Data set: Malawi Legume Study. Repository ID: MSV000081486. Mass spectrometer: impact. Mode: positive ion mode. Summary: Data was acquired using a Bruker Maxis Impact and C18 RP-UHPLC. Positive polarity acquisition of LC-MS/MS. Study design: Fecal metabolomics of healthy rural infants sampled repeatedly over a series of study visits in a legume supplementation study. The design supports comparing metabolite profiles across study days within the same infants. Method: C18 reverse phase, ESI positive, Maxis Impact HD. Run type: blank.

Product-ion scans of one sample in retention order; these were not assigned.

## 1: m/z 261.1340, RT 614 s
- VERY STRONG (over 60%): 261.1312
- STRONG (25 to 60%): 90.9768, 126.0288
- MEDIUM (5 to 25%): 87.9759, 105.0132, 109.0781, 125.0326, 136.0766, 175.0255, 175.0940, 195.9732, 259.2811
- WEAK (up to 5%): 123.0778, 161.1014

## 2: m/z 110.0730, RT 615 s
- VERY STRONG (over 60%): 110.0705
- WEAK (up to 5%): 106.0123

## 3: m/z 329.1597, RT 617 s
- VERY STRONG (over 60%): 329.1570
- STRONG (25 to 60%): 90.9755
- MEDIUM (5 to 25%): 105.0038, 139.0697, 141.0797, 158.9624, 167.0444, 183.0640, 185.9949, 191.0121, 197.0827, 207.1245, 261.1118, 327.1400

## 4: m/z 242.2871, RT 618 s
- VERY STRONG (over 60%): 242.2853
- MEDIUM (5 to 25%): 90.9750, 120.0587, 159.0785, 173.9892, 175.0345, 195.9688, 200.1289
- WEAK (up to 5%): 107.9641, 125.0283, 136.0375, 177.0172, 196.9750, 198.1229

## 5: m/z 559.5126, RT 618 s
- VERY STRONG (over 60%): 559.5166
- MEDIUM (5 to 25%): 90.9775, 157.1393, 158.9660, 170.0264, 226.9554, 276.0268, 295.9006, 425.2210, 438.4348, 458.2695, 515.3259, 557.2902, 557.3817

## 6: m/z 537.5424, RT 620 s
- VERY STRONG (over 60%): 282.2785
- MEDIUM (5 to 25%): 105.0022, 122.0150, 233.0187, 281.2986, 285.0417, 299.3058, 300.3309, 326.0003, 336.9132, 371.1644, 391.9688, 393.1688, 402.0028

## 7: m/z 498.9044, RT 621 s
- VERY STRONG (over 60%): 226.9531
- STRONG (25 to 60%): 90.9751
- MEDIUM (5 to 25%): 87.0426, 158.9610, 192.0269, 204.1315, 228.9579, 237.1090, 335.1449, 349.1657, 362.9241, 457.2694, 497.2335, 497.3024

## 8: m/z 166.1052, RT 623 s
- VERY STRONG (over 60%): 124.0871
- MEDIUM (5 to 25%): 83.0620, 125.0911, 148.0897
- WEAK (up to 5%): 125.0787, 150.0669

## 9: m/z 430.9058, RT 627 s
- VERY STRONG (over 60%): 226.9527
- STRONG (25 to 60%): 90.9766, 428.3180, 429.2785
- MEDIUM (5 to 25%): 87.0453, 158.9661, 227.9531, 295.8933, 296.9745, 321.2159, 361.2230, 428.2202, 428.2480, 428.2778

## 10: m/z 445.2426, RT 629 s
- VERY STRONG (over 60%): 445.2370
- STRONG (25 to 60%): 443.3308
- MEDIUM (5 to 25%): 159.0412, 176.0224, 177.0299, 195.9730, 197.0862, 233.0302, 242.9321, 331.9499, 347.2711, 399.2288, 443.2048, 443.2586

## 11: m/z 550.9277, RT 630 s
- VERY STRONG (over 60%): 87.0454, 298.3483
- STRONG (25 to 60%): 82.9441, 162.9951, 179.0151, 243.9452, 244.0267, 299.1519, 350.0374, 386.9641, 395.0890, 441.2739, 506.0299, 537.7486

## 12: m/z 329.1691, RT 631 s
- VERY STRONG (over 60%): 158.9637, 283.1501
- STRONG (25 to 60%): 90.9757, 91.9770, 97.9917, 140.0417, 165.1097, 166.1047, 180.9926, 191.0136, 197.9691, 203.1386, 223.0940, 240.2787

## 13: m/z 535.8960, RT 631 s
- VERY STRONG (over 60%): 282.2786
- STRONG (25 to 60%): 281.2951
- MEDIUM (5 to 25%): 195.9676, 233.0247, 244.0311, 258.8019, 263.9678, 283.2839, 293.1831, 299.3043, 363.9881, 533.4737
- WEAK (up to 5%): 321.1435, 533.3759
